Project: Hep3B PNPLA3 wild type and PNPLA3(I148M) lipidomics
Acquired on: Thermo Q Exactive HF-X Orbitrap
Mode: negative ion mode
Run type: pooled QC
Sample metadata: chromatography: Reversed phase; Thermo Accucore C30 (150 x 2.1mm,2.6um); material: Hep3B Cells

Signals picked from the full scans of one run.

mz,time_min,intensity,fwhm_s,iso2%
599.5074,24.16,4.4e4,93,-
248.8862,24.16,4.3e4,15,-
713.5375,24.17,5.0e4,7,-
1027.8659,24.21,3.2e5,194,-
569.4946,24.24,4.4e4,16,-
815.6040,24.28,1.7e5,97,-
555.4988,24.30,3.5e5,185,-
249.0318,24.33,6.2e4,18,-
583.5308,24.34,2.7e5,185,-
639.5939,24.34,1.3e5,156,-
500.4386,24.34,1.3e5,185,-
369.3373,24.34,5.2e4,66,-
299.2590,24.34,4.4e4,116,-
570.5179,24.34,3.9e4,42,-
714.6237,24.36,9.9e4,149,-
582.5299,24.36,6.0e4,22,-
569.4944,24.36,3.9e4,24,-
227.9815,24.37,4.7e4,133,-
528.4699,24.39,2.0e5,185,-
612.5649,24.39,8.7e4,155,-
831.6464,24.43,4.1e4,20,-
514.4544,24.45,5.5e4,35,-
777.6339,24.46,1.2e5,97,-
769.5699,24.48,1.4e5,98,-
719.5864,24.48,1.2e5,100,-
525.4705,24.48,6.3e4,56,-
795.6346,24.48,4.9e4,78,-
735.5816,24.49,3.0e5,157,-
717.6114,24.51,4.8e4,69,-
721.5860,24.52,5.7e4,59,-
743.6324,24.54,4.5e4,97,-
1008.9005,24.54,3.9e4,51,-
1095.8525,24.55,1.4e5,39,-
249.0302,24.55,4.7e4,19,-
793.6289,24.57,3.1e5,98,-
762.6008,24.57,2.3e5,133,-
795.5876,24.58,6.1e4,47,-
1096.8560,24.61,9.0e4,97,-
764.6073,24.61,4.2e4,55,-
737.5801,24.63,1.4e5,154,-
799.6091,24.63,1.2e5,99,-
720.5897,24.63,7.1e4,63,-
471.3869,24.63,4.3e4,121,-
1029.8724,24.64,1.0e5,153,-
214.3883,24.64,7.4e4,35,-
781.6077,24.64,7.0e4,37,-
812.5852,24.64,6.1e4,58,-
1007.8965,24.64,6.0e4,24,-
794.6323,24.67,1.6e5,97,-
248.9450,24.68,5.0e4,20,-
736.5851,24.76,1.5e5,156,-
248.8890,24.76,5.3e4,41,-
811.5816,24.77,9.2e4,98,-
840.6213,24.79,6.8e4,94,-
239.0922,24.79,6.4e4,64,-
529.4716,24.79,5.4e4,12,-
1017.8366,24.79,5.1e4,124,-
557.5026,24.86,4.4e4,117,-
860.5902,24.88,2.6e5,98,-
716.6164,24.88,6.2e4,14,-
741.5692,24.88,4.0e4,57,-
839.6182,24.89,1.1e5,96,-
1141.8421,24.89,4.3e4,27,-
599.5077,24.91,4.6e4,19,-
1079.8572,24.91,4.0e4,9,-
758.6495,24.94,4.8e4,7,-
659.4535,24.94,4.1e4,29,-
763.6041,24.96,1.3e5,97,-
677.5435,24.96,6.1e4,136,-
845.5972,24.96,5.6e4,37,-
249.0299,24.96,4.1e4,14,-
629.4430,24.97,5.0e4,118,-
271.2279,24.97,4.6e4,25,-
1080.8613,24.97,3.9e4,5,-
299.9189,25.00,2.7e5,170,-
843.5924,25.00,2.3e5,60,-
232.9299,25.00,1.4e5,20,-
229.9368,25.00,6.2e4,11,-
1142.8457,25.00,4.1e4,38,-
233.9301,25.01,2.4e5,9,-
234.9291,25.01,2.1e5,6,-
202.9391,25.01,1.5e5,9,-
390.8702,25.01,5.4e4,12,-
236.9299,25.03,3.2e5,6,-
204.9398,25.03,2.5e5,9,-
724.8725,25.03,2.1e5,4,-
230.9312,25.03,1.8e5,5,-
238.9317,25.03,1.7e5,12,-
672.8593,25.03,1.6e5,5,-
367.9063,25.03,1.6e5,8,-
792.8604,25.03,1.2e5,4,-
740.8471,25.03,1.1e5,5,-
206.9419,25.03,1.1e5,8,-
203.9404,25.03,7.9e4,13,-
572.9239,25.03,7.5e4,11,-
860.8471,25.03,7.0e4,4,-
808.8344,25.03,6.6e4,5,-
439.8881,25.03,5.8e4,5,-
303.9132,25.03,5.0e4,8,-
274.0878,25.03,4.9e4,11,-
928.8361,25.03,4.5e4,5,-
201.9401,25.03,4.0e4,11,-
446.9053,25.04,2.9e5,5,-
536.8838,25.04,2.9e5,4,-
468.8963,25.04,2.9e5,4,-
514.8924,25.04,2.3e5,5,-
604.8714,25.04,2.2e5,4,-
582.8796,25.04,2.0e5,5,-
498.9157,25.04,2.0e5,5,-
566.9033,25.04,1.3e5,5,-
650.8671,25.04,1.2e5,5,-
634.8906,25.04,1.1e5,4,-
435.8938,25.04,9.3e4,8,-
718.8547,25.04,9.0e4,5,-
702.8783,25.04,7.1e4,4,-
371.9009,25.04,6.9e4,5,-
404.9292,25.04,6.8e4,5,-
472.9161,25.04,5.6e4,5,-
666.8421,25.04,5.3e4,5,-
484.8702,25.04,5.1e4,4,-
786.8432,25.04,5.0e4,5,-
348.8957,25.04,4.9e4,5,-
734.8300,25.04,4.4e4,5,-
552.8581,25.04,4.2e4,6,-
876.8213,25.04,4.1e4,4,-
624.8674,25.04,3.9e4,20,-
430.9280,25.06,2.4e5,5,16
288.1397,25.06,1.2e5,11,-
362.8753,25.06,1.1e5,8,-
462.8794,25.06,8.9e4,5,-
394.8918,25.06,8.5e4,4,-
328.9034,25.06,8.3e4,6,-
530.8665,25.06,7.4e4,5,-
336.9414,25.06,7.0e4,6,-
326.9047,25.06,6.8e4,5,-
268.9542,25.06,5.6e4,6,-
598.8546,25.06,5.6e4,6,-
273.9598,25.06,5.2e4,4,-
673.4813,25.06,4.3e4,24,-
258.9172,25.06,4.3e4,6,-
576.8626,25.06,4.1e4,9,-
416.8832,25.06,4.1e4,4,-
620.8456,25.06,4.1e4,5,-
628.8734,25.06,4.0e4,6,-
488.8916,25.06,3.9e4,4,-
540.9036,25.06,3.9e4,5,-
288.9364,25.08,2.9e5,10,14
272.9590,25.08,1.2e5,5,-
356.9238,25.08,1.0e5,7,-
424.9111,25.08,8.9e4,6,-
260.9161,25.08,8.6e4,6,-
396.8907,25.08,6.7e4,6,-
492.8984,25.08,6.5e4,6,-
560.8857,25.08,5.8e4,6,-
203.9283,25.08,5.7e4,8,-
216.9805,25.08,5.5e4,11,-
408.9335,25.08,5.2e4,5,-
340.9462,25.08,4.9e4,5,-
246.9595,25.08,4.0e4,5,-
257.9187,25.08,3.9e4,6,-
222.8778,25.14,3.2e5,14,-
219.8782,25.14,2.0e5,14,-
216.8792,25.14,2.0e5,13,-
220.8770,25.14,2.0e5,16,-
224.8798,25.14,1.4e5,13,-
218.8775,25.14,1.3e5,14,-
221.8783,25.14,1.2e5,14,-
440.8885,25.14,6.3e4,30,-
508.8758,25.14,5.3e4,17,-
788.5451,25.14,4.5e4,14,-
804.5761,25.16,1.1e5,12,-
830.5923,25.16,5.8e4,12,29
372.9013,25.17,1.2e5,19,-
256.8738,25.17,5.5e4,9,-
308.9067,25.17,3.9e4,11,-
203.0596,25.19,1.9e5,20,-
214.8789,25.21,8.4e4,13,-
210.8970,25.21,7.9e4,27,-
434.8716,25.21,7.2e4,14,-
217.1120,25.21,6.3e4,15,-
776.5448,25.21,5.5e4,11,-
232.7635,25.22,1.9e5,16,-
234.7611,25.22,1.3e5,17,-
230.7659,25.22,1.3e5,12,-
212.8947,25.22,5.9e4,19,-
236.7586,25.22,5.4e4,12,-
322.8866,25.24,7.2e4,16,-
242.9942,25.24,6.9e4,83,-
242.4977,25.24,4.2e4,56,-
570.8465,25.25,4.3e4,23,-
230.9555,25.25,4.2e4,23,-
502.8592,25.27,5.1e4,20,-
256.9549,25.29,5.1e4,30,-
